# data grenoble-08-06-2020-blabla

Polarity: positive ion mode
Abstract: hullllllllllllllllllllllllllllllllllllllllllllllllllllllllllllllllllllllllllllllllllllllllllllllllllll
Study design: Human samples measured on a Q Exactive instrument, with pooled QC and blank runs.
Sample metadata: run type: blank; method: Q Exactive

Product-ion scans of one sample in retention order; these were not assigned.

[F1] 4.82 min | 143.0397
peak_mz:
59.9565 60.9871 78.9977 97.0081 97.0651 102.0136 120.0238 138.0344
Intensity:
26 54 85 212 41 29 1000 53

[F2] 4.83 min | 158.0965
peak_mz:
55.9352 72.9378 78.9977 88.9691 90.9483 97.0081 106.9923 120.0238 125.0027 125.9613 128.9508 130.0080 135.9453 146.9614 148.0183 153.9558 158.0964
Intensity:
62 14 99 12 13 418 236 19 1000 15 29 14 19 39 57 21 186

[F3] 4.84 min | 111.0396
peak_mz:
55.0549 56.9655 57.9356 68.0500 78.9995 79.0186 83.0498 83.0609 87.0046 88.0048 89.0025 96.0097 97.0100 98.0075 99.0134 106.0152
Intensity:
20 31 13 14 37 45 11 27 156 978 22 24 1000 17 29 75

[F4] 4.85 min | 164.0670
peak_mz:
80.9457 81.9456 82.0142 100.0248 115.1395 116.9663 117.9664 118.0352 136.0049 139.9822 140.9725 140.9826 141.0506 150.0448 164.0701
Intensity:
92 79 133 1000 66 144 127 682 57 132 131 329 81 72 75

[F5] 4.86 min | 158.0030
peak_mz:
55.9352 78.9977 97.0081 106.9923 120.0235 125.0027 128.9510 130.0080 146.9610 148.0184 153.9562 158.0030
Intensity:
31 114 406 246 12 1000 16 20 17 50 13 21

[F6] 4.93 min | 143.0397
peak_mz:
60.9872 78.9976 96.0573 97.0082 97.0654 102.0128 112.0648 120.0238 136.1455 138.0340 139.1431
Intensity:
45 88 26 232 40 35 25 1000 30 61 27

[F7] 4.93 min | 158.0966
peak_mz:
55.9352 60.9872 72.9377 78.9976 97.0081 106.9923 120.0237 125.0027 125.9613 128.9508 130.0078 135.9450 146.9612 148.0185 153.9559 158.0964
Intensity:
52 11 10 104 419 243 22 1000 12 26 21 13 32 62 19 199

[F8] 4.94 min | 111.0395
peak_mz:
55.0549 56.9656 57.9356 67.0549 68.0503 69.0459 78.9996 79.0186 83.0495 83.0609 87.0046 88.0048 89.0023 90.0088 93.0703 96.0098 97.0100 98.0075 99.0136 100.0120 106.0152
Intensity:
25 34 16 12 12 11 14 15 12 15 174 1000 29 13 21 27 923 20 25 16 80

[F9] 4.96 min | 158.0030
peak_mz:
55.9352 78.9976 97.0081 106.9923 120.0239 125.0027 128.9512 130.0079 146.9612 148.0184 153.9556 158.0028
Intensity:
30 106 409 261 21 1000 17 19 15 60 11 18

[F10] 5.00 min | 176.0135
peak_mz:
55.9351 78.9975 97.0081 106.9922 120.0236 125.0026 130.0083 133.0336 138.0340 146.9606 148.0183 152.9974 158.0028 166.0287 176.0132
Intensity:
15 73 250 253 24 1000 25 12 29 13 97 13 185 80 204

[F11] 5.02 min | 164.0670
peak_mz:
52.9280 82.0142 96.9530 100.0248 116.9665 117.9661 118.0352 123.0401 131.9734 139.9822 140.9722 140.9816 141.0511 159.1810 164.0705
Intensity:
53 104 108 1000 50 60 615 109 40 102 65 221 73 54 50

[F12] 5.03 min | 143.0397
peak_mz:
54.0545 60.9870 66.9282 78.9975 97.0080 102.0135 120.0238 125.0596 138.0341
Intensity:
27 50 29 92 192 33 1000 30 78

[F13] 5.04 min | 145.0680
peak_mz:
62.9299 75.0267 93.0371 99.0446 103.9560 111.0474 116.0527 121.9663 122.0192 127.0393 131.9030 145.0679
Intensity:
214 354 1000 46 32 35 70 703 183 28 29 462

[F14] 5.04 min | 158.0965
peak_mz:
55.9352 72.9378 78.9976 90.9481 97.0081 106.9923 120.0238 125.0027 125.9609 128.9510 130.0078 135.9452 143.0132 146.9613 148.0184 153.9559 158.0964
Intensity:
51 12 98 10 415 223 24 1000 10 26 25 12 12 33 71 22 200

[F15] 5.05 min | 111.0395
peak_mz:
55.0187 55.0550 56.9656 57.9355 60.0450 68.0504 72.9375 77.9994 78.9305 78.9997 79.0185 83.0495 83.0609 87.0046 88.0048 93.0701 96.0098 97.0100 98.0075 99.0135 100.0120 106.0151
Intensity:
17 20 32 23 16 12 12 37 12 27 14 12 26 296 1000 14 29 968 29 37 20 64

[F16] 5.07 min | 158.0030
peak_mz:
55.9352 60.9874 78.9976 97.0080 106.9922 120.0236 125.0026 128.9505 130.0079 146.9614 148.0184 158.0033
Intensity:
24 12 119 410 256 22 1000 15 20 18 65 22

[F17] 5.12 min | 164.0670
peak_mz:
67.0364 81.9455 82.0143 100.0247 105.9675 116.9664 117.9666 118.0352 123.0409 130.0102 139.9821 140.9726 140.9820 141.0509
Intensity:
39 51 86 1000 40 104 89 582 122 48 81 56 238 87

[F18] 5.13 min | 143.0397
peak_mz:
60.9873 78.9977 97.0079 97.0652 120.0237 136.0168 136.9345 138.0343
Intensity:
57 90 194 33 1000 32 34 111

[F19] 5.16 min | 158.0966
peak_mz:
55.9352 72.9378 78.9976 97.0081 106.9923 120.0237 125.0027 128.9509 130.0080 135.9451 146.9614 148.0183 153.9559 158.0964
Intensity:
48 11 102 426 231 26 1000 20 22 11 27 80 17 205

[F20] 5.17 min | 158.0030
peak_mz:
55.9352 78.9976 97.0081 106.9923 120.0238 125.0027 128.9510 130.0079 146.9612 148.0184 153.9556 158.0029
Intensity:
27 107 406 247 28 1000 13 25 20 79 11 15

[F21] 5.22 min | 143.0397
peak_mz:
60.9872 78.9976 97.0080 97.0653 102.0136 120.0237 138.0340
Intensity:
76 94 195 40 40 1000 109

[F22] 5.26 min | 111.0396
peak_mz:
55.0189 55.0549 56.9010 56.9654 57.9356 69.0705 77.9993 78.9995 79.0183 83.0608 87.0046 88.0048 89.0023 96.0097 97.0100 98.0076 99.0131 100.0117 106.0150
Intensity:
11 18 14 39 17 53 23 31 25 21 241 1000 20 36 925 22 48 45 79

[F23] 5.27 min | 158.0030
peak_mz:
55.9352 60.9871 78.9976 97.0080 106.9923 120.0236 125.0026 130.0078 146.9614 148.0184 158.0028
Intensity:
24 12 96 408 232 29 1000 27 13 82 19

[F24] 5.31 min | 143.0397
peak_mz:
60.9870 78.9976 97.0081 97.0649 102.0138 118.8973 120.0237 138.0341
Intensity:
40 103 184 45 56 34 1000 95

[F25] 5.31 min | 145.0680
peak_mz:
62.9298 68.9691 73.8774 74.0970 75.0267 93.0371 103.9560 111.0476 116.0530 121.9663 122.0196 145.0677
Intensity:
159 23 21 20 262 1000 23 21 105 692 105 409

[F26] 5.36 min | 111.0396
peak_mz:
55.0550 56.9656 60.0449 68.0500 69.0706 77.9996 78.9996 87.0046 88.0048 89.0026 96.0097 97.0100 99.0140 100.0115 106.0151
Intensity:
16 62 17 23 29 26 28 271 975 25 42 1000 74 22 84

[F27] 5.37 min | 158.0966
peak_mz:
55.9352 72.9378 78.9976 97.0080 106.9922 120.0236 125.0026 128.9504 130.0079 146.9613 148.0184 153.9557 158.0964
Intensity:
42 11 106 426 241 28 1000 18 31 30 96 20 235

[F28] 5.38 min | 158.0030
peak_mz:
55.9352 78.9976 97.0081 106.9923 120.0238 125.0027 128.9512 130.0080 146.9612 148.0184 153.9557 158.0033
Intensity:
19 114 436 238 34 1000 13 35 12 99 10 22

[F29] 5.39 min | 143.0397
peak_mz:
60.9873 64.9077 69.0463 78.9977 80.8864 97.0079 97.0657 120.0238 138.0345
Intensity:
57 24 46 92 27 206 32 1000 136

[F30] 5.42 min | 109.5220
peak_mz:
67.0549 72.9378 77.9993 86.0070 87.0046 90.9485 95.0121 96.0098 98.0140
Intensity:
18 19 82 71 1000 16 10 179 12

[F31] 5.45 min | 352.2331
peak_mz:
75.0270 91.0583 93.0373 95.0859 97.0652 107.0203 111.0812 147.0967 196.2231 289.1643 313.0634 324.9188 329.3224 352.2329
Intensity:
86 138 141 62 88 56 59 57 61 104 60 73 165 1000

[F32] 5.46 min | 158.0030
peak_mz:
55.9352 78.9976 97.0081 106.9923 120.0237 125.0027 128.9510 130.0080 146.9614 148.0184 153.9560 158.0030
Intensity:
24 105 418 245 33 1000 11 38 16 93 11 21

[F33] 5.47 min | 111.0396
peak_mz:
55.0186 55.0550 56.9655 60.0451 77.9993 78.9995 79.0185 83.0609 87.0046 88.0048 89.0023 96.0098 96.9524 97.0100 99.0135 100.0116 106.0151
Intensity:
22 19 38 20 26 33 24 31 245 1000 20 43 18 933 42 32 84

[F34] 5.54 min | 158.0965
peak_mz:
55.9352 60.9874 78.9976 97.0081 106.9923 120.0237 125.0027 128.9508 130.0080 135.9452 146.9613 148.0184 153.9553 158.0964
Intensity:
40 11 102 422 233 32 1000 16 42 13 20 94 17 247

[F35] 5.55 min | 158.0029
peak_mz:
55.9352 78.9976 97.0080 106.9922 120.0237 125.0026 130.0078 146.9613 148.0183 158.0034
Intensity:
20 96 430 243 35 1000 42 13 105 18

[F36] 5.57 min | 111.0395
peak_mz:
55.0186 55.0550 56.9655 57.9356 68.0502 77.9991 78.9996 79.0184 83.0607 87.0046 87.0619 88.0048 89.0022 91.0553 93.0703 96.0098 97.0100 99.0136 100.0115 106.0151
Intensity:
16 37 47 19 24 24 42 26 28 225 16 1000 20 20 25 59 989 86 68 55

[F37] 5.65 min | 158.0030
peak_mz:
55.9352 60.9871 78.9976 97.0081 106.9923 120.0238 125.0027 130.0080 146.9617 148.0184 158.0031
Intensity:
22 14 99 404 234 36 1000 34 15 108 17

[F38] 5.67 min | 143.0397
peak_mz:
56.0790 71.0866 78.9979 83.0493 97.0082 97.0651 101.1359 120.0238 130.8482 138.0340
Intensity:
23 22 91 28 221 25 23 1000 24 143

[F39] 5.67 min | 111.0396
peak_mz:
55.0550 56.9655 60.0452 68.0503 69.0706 78.9995 83.0610 87.0046 88.0048 89.0027 96.0097 97.0100 98.0074 99.0140 100.0121 106.0151
Intensity:
17 37 20 16 23 29 26 221 1000 27 36 902 23 84 60 72

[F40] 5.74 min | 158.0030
peak_mz:
55.9352 78.9977 97.0081 106.9923 120.0237 125.0027 130.0081 146.9613 148.0184 158.0030
Intensity:
22 94 433 236 35 1000 38 12 110 21

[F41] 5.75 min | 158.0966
peak_mz:
55.9352 78.9976 97.0080 106.9923 120.0237 125.0027 128.9507 130.0080 135.9453 146.9611 148.0184 153.9562 158.0963
Intensity:
44 111 441 250 37 1000 19 38 10 27 112 12 260

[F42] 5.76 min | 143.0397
peak_mz:
54.0153 60.9872 76.1102 78.9976 97.0080 102.0136 120.0238 125.0238 138.0342
Intensity:
21 35 21 45 200 39 1000 30 128

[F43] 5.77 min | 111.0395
peak_mz:
56.9655 68.0500 72.9375 77.9992 78.9997 79.0185 83.0609 87.0046 88.0048 89.0025 96.0098 97.0100 98.0078 99.0141 100.0116 106.0152
Intensity:
37 21 14 37 33 13 21 245 1000 22 36 896 24 97 56 94

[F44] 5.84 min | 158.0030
peak_mz:
55.9352 78.9976 97.0081 106.9923 120.0238 125.0027 128.9506 130.0080 146.9608 148.0184 158.0027
Intensity:
31 101 435 251 46 1000 13 42 14 119 18

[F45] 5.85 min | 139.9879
peak_mz:
57.9354 98.9620 116.9662 116.9726 139.9897
Intensity:
201 79 141 1000 77

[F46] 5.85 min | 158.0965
peak_mz:
55.9352 72.9378 78.9976 97.0080 106.9923 120.0238 125.0026 128.9507 130.0079 135.9453 146.9612 148.0184 153.9559 158.0964
Intensity:
48 12 92 408 223 34 1000 22 41 12 26 111 18 255

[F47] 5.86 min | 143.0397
peak_mz:
55.0552 60.9872 78.9976 97.0081 102.0136 120.0237 138.0341
Intensity:
29 45 92 198 29 1000 151

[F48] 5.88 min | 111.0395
peak_mz:
55.0550 56.9657 78.9997 79.0185 83.0610 87.0046 88.0047 89.0024 93.0703 96.0098 97.0099 99.0138 100.0120 106.0153
Intensity:
26 38 52 16 23 229 1000 20 27 45 914 71 54 54

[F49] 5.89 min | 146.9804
peak_mz:
64.9279 66.9100 123.9644 146.9802
Intensity:
294 49 1000 132

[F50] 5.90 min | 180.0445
peak_mz:
55.0527 56.9656 60.0815 72.9378 77.9534 84.9223 89.8630 96.9955 97.9919 116.0020 116.9717 131.9747 174.9854
Intensity:
54 1000 161 97 58 55 58 406 221 249 65 97 208

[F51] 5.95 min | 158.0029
peak_mz:
55.9352 78.9976 97.0081 106.9922 120.0238 125.0027 128.9506 130.0079 146.9614 148.0183 153.9558 158.0030
Intensity:
23 99 401 218 36 1000 11 43 17 121 10 19
